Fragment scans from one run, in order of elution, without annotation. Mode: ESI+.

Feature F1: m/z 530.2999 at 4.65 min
120.0798 = 18, 155.0797 = 15
169.1410 = 12, 203.0997 = 28
209.1248 = 21, 215.1396 = 19
229.0867 = 12, 229.1511 = 100
235.0224 = 30, 238.1148 = 17
245.1209 = 12, 255.1039 = 12
256.1403 = 15, 261.1340 = 25
263.1411 = 20, 266.2067 = 18
284.1194 = 12, 285.1484 = 13
302.1468 = 15, 310.0782 = 16
316.0566 = 18, 317.0871 = 12
328.1606 = 25, 329.2161 = 18
333.2089 = 18, 344.1491 = 17
351.0938 = 15, 381.1403 = 15
405.2063 = 12, 406.1731 = 13
431.2816 = 16, 465.0598 = 13
505.0278 = 18, 525.6339 = 13
528.2816 = 12, 530.2957 = 34

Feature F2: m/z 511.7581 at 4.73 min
157.0830 = 17, 171.1448 = 24
192.1255 = 18, 197.1290 = 14
199.1114 = 17, 199.1449 = 47
226.0930 = 18, 233.1630 = 17
235.1801 = 15, 245.0529 = 15
245.1164 = 100, 246.0847 = 16
255.0551 = 18, 258.1366 = 18
261.0351 = 16, 262.1174 = 21
263.1481 = 17, 273.0710 = 14
279.0484 = 24, 281.1444 = 21
287.1203 = 15, 298.0667 = 15
298.8115 = 18, 314.1548 = 19
317.0099 = 16, 328.2508 = 15
335.0246 = 32, 348.0644 = 24
380.2442 = 16, 383.1807 = 16
384.9565 = 16, 455.2622 = 15
481.0764 = 36, 481.1000 = 34
500.2466 = 18, 500.7467 = 16

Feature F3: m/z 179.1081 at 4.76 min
120.0828 = 7, 179.1073 = 100

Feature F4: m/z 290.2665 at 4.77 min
82.0293 = 10, 116.0702 = 7
122.0766 = 12, 123.0577 = 10
173.0729 = 10, 192.9499 = 9
203.0153 = 14, 207.1274 = 10
211.1435 = 11, 225.1571 = 11
242.1293 = 14, 242.2467 = 28
251.1245 = 9, 251.1488 = 20
252.1537 = 13, 271.2273 = 8
273.1856 = 8, 290.2683 = 100

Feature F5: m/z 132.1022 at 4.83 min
86.0844 = 44, 86.0987 = 41
132.0989 = 100

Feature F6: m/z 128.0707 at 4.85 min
127.0390 = 38, 127.0911 = 24
127.8524 = 5, 128.0475 = 13
128.0717 = 100, 128.1397 = 11

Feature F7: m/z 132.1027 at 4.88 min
86.0968 = 26, 132.1032 = 100

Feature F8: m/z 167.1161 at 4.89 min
84.9581 = 28, 108.0549 = 21
120.0672 = 17, 120.0889 = 4
143.9991 = 24, 149.0642 = 30
161.9450 = 9, 162.0034 = 33
167.1200 = 100

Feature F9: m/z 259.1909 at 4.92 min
109.0915 = 82, 147.0300 = 89
174.0487 = 25, 191.0671 = 66
198.1355 = 45, 219.1151 = 91
234.9866 = 75, 241.1601 = 100

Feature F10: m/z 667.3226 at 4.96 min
185.0767 = 7, 194.1293 = 6
201.1832 = 9, 203.1006 = 7
213.0711 = 5, 244.1208 = 8
247.1220 = 10, 264.1147 = 38
265.1139 = 16, 274.8082 = 4
284.1413 = 5, 292.1086 = 100
293.0981 = 16, 293.1193 = 16
294.1052 = 9, 356.1293 = 6
360.1993 = 6, 383.2490 = 8
417.1187 = 4, 425.0800 = 5
466.1139 = 5, 477.2511 = 5
492.1713 = 7, 548.3038 = 6
549.0133 = 6, 553.2404 = 5
558.0011 = 4, 567.0500 = 6
598.2917 = 5, 608.9759 = 7
610.3239 = 10, 613.3661 = 5
622.0134 = 7, 652.2141 = 5
664.4676 = 4, 667.3258 = 9

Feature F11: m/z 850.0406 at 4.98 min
133.0627 = 7, 216.1479 = 15
228.9061 = 7, 244.1313 = 10
248.9141 = 7, 257.9344 = 8
261.0141 = 10, 266.9293 = 7
268.0121 = 7, 284.1119 = 7
299.9200 = 12, 317.9038 = 7
328.9857 = 7, 339.9369 = 13
348.8424 = 8, 350.9728 = 7
352.2156 = 8, 357.9499 = 10
358.9214 = 7, 359.9414 = 13
415.1794 = 9, 416.0145 = 8
452.9473 = 10, 479.1673 = 11
526.8742 = 7, 540.0098 = 7
543.9696 = 11, 563.9739 = 8
564.9743 = 8, 656.9415 = 7
675.9857 = 21, 807.8512 = 13
808.0090 = 100, 809.0041 = 18
846.4302 = 9, 850.0463 = 37

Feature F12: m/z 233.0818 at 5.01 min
216.1765 = 100, 229.2793 = 26

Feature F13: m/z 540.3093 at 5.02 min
86.0898 = 29, 129.1017 = 32
132.0937 = 24, 151.0864 = 43
161.0700 = 30, 181.0205 = 24
217.1205 = 24, 229.0902 = 22
229.1101 = 31, 229.1468 = 20
245.1842 = 54, 255.1213 = 21
264.1686 = 40, 270.1660 = 23
273.1256 = 67, 282.1823 = 36
302.1919 = 22, 316.1850 = 28
337.2124 = 34, 338.1534 = 32
338.2202 = 24, 338.2671 = 27
342.0125 = 21, 342.8893 = 26
348.8604 = 25, 374.2109 = 28
388.1414 = 64, 410.1185 = 22
448.2912 = 54, 452.2319 = 25
454.2135 = 21, 459.1965 = 100
461.1895 = 24, 462.3392 = 26
508.3463 = 27, 509.2758 = 24

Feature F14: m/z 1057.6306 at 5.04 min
181.0963 = 7, 197.1640 = 7
229.1204 = 7, 242.1832 = 8
244.0936 = 7, 245.1365 = 10
270.1766 = 9, 270.1874 = 11
273.1239 = 51, 298.2169 = 8
314.1738 = 10, 370.1514 = 15
373.2840 = 30, 388.1508 = 37
389.1261 = 10, 389.1638 = 7
390.1013 = 8, 459.1896 = 35
460.1737 = 11, 460.2122 = 13
487.3680 = 8, 539.3403 = 10
559.2527 = 8, 561.2379 = 7
572.2715 = 21, 574.2755 = 14
599.4666 = 8, 637.8906 = 7
656.2499 = 7, 662.0874 = 7
908.4579 = 8, 926.4996 = 15
927.5412 = 9, 944.3459 = 8
1024.1133 = 7, 1057.6350 = 100

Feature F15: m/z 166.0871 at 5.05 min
120.0802 = 56, 137.1044 = 52
166.0902 = 100

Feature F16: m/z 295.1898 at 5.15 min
85.0245 = 19, 93.0680 = 17
112.1148 = 17, 121.1061 = 26
137.1323 = 19, 175.1194 = 17
176.0818 = 22, 183.0377 = 20
195.1700 = 6, 196.1016 = 4
203.1040 = 19, 209.1007 = 10
211.1314 = 13, 221.0938 = 28
221.1220 = 100, 222.1213 = 16
233.1138 = 16, 237.1483 = 11
238.1082 = 15, 239.1338 = 13
277.1809 = 18, 278.1893 = 13
279.1971 = 15

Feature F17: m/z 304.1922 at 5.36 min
105.0615 = 37, 105.8706 = 5
150.0576 = 54, 150.1166 = 10
231.1163 = 17, 256.1928 = 38
257.0450 = 21, 257.1989 = 23
262.0814 = 5, 266.1187 = 13
287.1660 = 21, 302.3006 = 100

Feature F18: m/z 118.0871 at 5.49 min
117.9034 = 20, 118.0886 = 100
118.5684 = 6

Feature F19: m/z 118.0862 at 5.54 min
94.9444 = 16, 118.0867 = 100

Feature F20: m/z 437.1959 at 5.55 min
144.0312 = 54, 181.0833 = 73
191.0803 = 42, 195.0643 = 93
244.0811 = 100, 264.2160 = 48
281.2112 = 87, 306.2802 = 100
307.1280 = 87, 352.7415 = 63
373.3160 = 87, 397.0065 = 55
413.0847 = 75, 435.1395 = 87
435.2511 = 61

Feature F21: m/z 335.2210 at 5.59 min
239.2238 = 26, 244.1376 = 11
253.1375 = 16, 270.9375 = 19
272.0928 = 12, 287.1772 = 5
335.2223 = 100

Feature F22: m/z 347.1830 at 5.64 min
147.0851 = 19, 237.2255 = 19
243.2007 = 17, 311.2171 = 15
347.1874 = 100

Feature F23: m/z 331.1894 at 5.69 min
135.1173 = 21, 153.1259 = 23
169.1209 = 13, 189.9380 = 12
197.9263 = 7, 199.1817 = 16
284.0582 = 19, 309.1381 = 15
313.1703 = 18, 329.1596 = 32
331.1863 = 100

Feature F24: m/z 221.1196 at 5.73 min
75.9400 = 6, 90.9762 = 3
93.0751 = 5, 95.0835 = 3
109.0245 = 4, 109.0672 = 6
134.1054 = 1, 137.0649 = 4
165.0590 = 26, 166.0593 = 4
175.1100 = 12, 191.0193 = 3
193.1269 = 15, 194.1258 = 3
203.1754 = 5, 207.0292 = 3
221.1176 = 100

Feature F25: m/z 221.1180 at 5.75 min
125.0639 = 4, 137.0636 = 11
151.1070 = 6, 160.0955 = 4
165.0557 = 55, 172.1212 = 4
192.0334 = 6, 193.1262 = 13
194.1260 = 5, 197.1366 = 4
198.0082 = 4, 203.1022 = 7
221.1199 = 100

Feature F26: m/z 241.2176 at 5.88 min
181.0161 = 13, 241.2143 = 100

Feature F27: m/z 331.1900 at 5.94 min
147.1026 = 7, 227.1149 = 7
271.1791 = 7, 272.1715 = 9
272.2175 = 8, 274.0958 = 5
328.1431 = 7, 331.1944 = 100

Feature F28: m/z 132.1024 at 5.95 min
86.1001 = 34, 114.0597 = 12
132.1035 = 100

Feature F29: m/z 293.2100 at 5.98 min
86.0961 = 15, 95.0838 = 19
151.0765 = 10, 161.0619 = 12
161.0898 = 16, 165.0399 = 12
165.0663 = 10, 166.0855 = 19
175.1159 = 11, 203.0983 = 9
221.0899 = 14, 221.1192 = 72
253.0500 = 13, 263.2354 = 16
277.1874 = 12, 291.1899 = 32
293.2058 = 100

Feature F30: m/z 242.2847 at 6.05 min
236.0641 = 8, 242.2861 = 100

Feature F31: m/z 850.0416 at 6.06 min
173.9872 = 7, 194.0001 = 7
227.9237 = 13, 230.1257 = 9
236.9559 = 6, 237.9613 = 12
245.9351 = 12, 247.9335 = 8
248.9074 = 7, 249.9025 = 9
289.1672 = 8, 299.9332 = 6
317.9339 = 10, 319.9346 = 21
414.9481 = 8, 429.9531 = 9
440.1994 = 10, 451.9456 = 8
456.2261 = 7, 470.9596 = 10
474.8632 = 9, 523.9716 = 12
543.9708 = 14, 623.1024 = 7
630.5932 = 7, 635.9698 = 7
655.9142 = 7, 656.9877 = 15
675.8941 = 12, 675.9750 = 14
694.9919 = 8, 695.9868 = 8
807.8408 = 9, 807.9916 = 100
808.9986 = 36, 850.0450 = 32

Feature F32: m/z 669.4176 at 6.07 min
90.0646 = 17, 120.0822 = 14
164.9153 = 7, 191.1803 = 7
204.0871 = 10, 230.1676 = 8
234.8953 = 12, 237.0811 = 13
256.8325 = 14, 257.0243 = 10
269.1194 = 6, 296.9142 = 10
315.1500 = 11, 361.1961 = 8
419.2101 = 9, 425.2254 = 9
438.1821 = 9, 473.2695 = 9
493.2359 = 6, 535.2273 = 7
553.2466 = 8, 612.3309 = 11
614.4768 = 7, 669.4166 = 100

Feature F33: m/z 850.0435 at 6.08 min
229.9353 = 12, 236.9731 = 7
239.0649 = 11, 266.9204 = 12
267.1119 = 10, 299.9266 = 9
339.9481 = 10, 340.9287 = 8
348.9780 = 6, 359.9491 = 7
431.9470 = 8, 432.9441 = 10
439.9986 = 11, 460.9608 = 9
465.1082 = 15, 524.0541 = 9
524.9645 = 13, 529.5937 = 12
543.9803 = 7, 563.9746 = 16
564.9409 = 9, 565.9305 = 11
577.1754 = 10, 583.9544 = 11
639.0125 = 10, 656.0044 = 10
657.1326 = 9, 675.9080 = 10
675.9976 = 10, 791.4438 = 7
801.2562 = 9, 807.0099 = 10
807.8356 = 8, 808.0169 = 100
809.0070 = 8, 850.0557 = 22

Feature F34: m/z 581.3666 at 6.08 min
164.9191 = 5, 185.1156 = 3
189.0592 = 5, 232.0800 = 5
245.1043 = 4, 271.1460 = 3
273.1329 = 3, 275.1089 = 4
278.9898 = 6, 329.1867 = 3
332.9878 = 3, 347.9674 = 4
369.0721 = 3, 375.1695 = 4
385.9309 = 3, 407.3607 = 5
511.7953 = 4, 523.3032 = 9
527.3620 = 3, 576.0889 = 3
578.1375 = 2, 581.3648 = 100

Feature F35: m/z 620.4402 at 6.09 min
133.0810 = 40, 177.1136 = 35
212.1556 = 32, 221.1432 = 34
223.9398 = 43, 229.9623 = 53
231.1753 = 41, 232.9194 = 44
232.9339 = 42, 233.0748 = 52
233.1937 = 40, 247.1224 = 35
252.9281 = 52, 267.9415 = 42
268.9120 = 31, 269.9334 = 78
270.9075 = 31, 277.2281 = 65
278.2105 = 37, 293.2092 = 33
343.2331 = 62, 349.9713 = 52
350.9524 = 50, 352.9453 = 38
362.9977 = 49, 385.1717 = 36
393.9719 = 68, 401.1817 = 36
411.9947 = 33, 475.9718 = 61
476.0050 = 100, 478.9809 = 45
540.0175 = 30, 540.9832 = 44
559.3433 = 49, 576.1971 = 39

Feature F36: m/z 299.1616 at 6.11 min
181.0750 = 12, 186.1484 = 7
199.0757 = 14, 226.1299 = 22
257.1951 = 15, 257.2437 = 22
258.2521 = 18, 277.0988 = 9
279.7714 = 3, 280.1373 = 5
280.2406 = 16, 299.1619 = 100

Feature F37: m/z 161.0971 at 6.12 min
90.0551 = 8, 161.0979 = 100

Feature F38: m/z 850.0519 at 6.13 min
261.1239 = 12, 278.9062 = 7
291.0972 = 9, 293.2068 = 10
299.9225 = 11, 319.9095 = 8
319.9436 = 14, 337.9550 = 15
388.9666 = 9, 391.9240 = 10
395.2929 = 8, 402.8068 = 9
411.9474 = 21, 451.9601 = 11
471.9508 = 8, 522.7448 = 10
523.9628 = 10, 533.0191 = 10
533.1921 = 9, 543.9719 = 8
544.9545 = 12, 563.9857 = 15
584.9671 = 9, 633.0486 = 9
653.5580 = 13, 671.0057 = 9
675.9687 = 10, 676.0188 = 8
791.1873 = 8, 807.0325 = 8
807.9371 = 19, 807.9984 = 100
808.9908 = 14, 809.8536 = 10
847.2017 = 12, 850.0598 = 47

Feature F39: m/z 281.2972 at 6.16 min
165.1244 = 69, 167.1150 = 56
183.1474 = 100, 228.1069 = 59
242.2817 = 67, 265.2174 = 56
276.0666 = 87

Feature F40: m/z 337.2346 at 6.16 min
182.0758 = 14, 205.1975 = 6
271.1233 = 5, 291.2599 = 5
331.1190 = 13, 331.2211 = 18
335.2583 = 10, 337.2318 = 100

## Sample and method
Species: Staphylococcus hominis
Mass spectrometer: maXis
Preparation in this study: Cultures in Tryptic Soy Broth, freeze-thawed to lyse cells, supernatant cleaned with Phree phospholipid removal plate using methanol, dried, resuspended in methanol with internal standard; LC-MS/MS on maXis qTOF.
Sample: setting: healthy human skin isolate; medium: Tryptic Soy Broth; material: bacterial culture supernatant extract; extract: methanol
Data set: Staphylococcus healthy skin isolates
Repository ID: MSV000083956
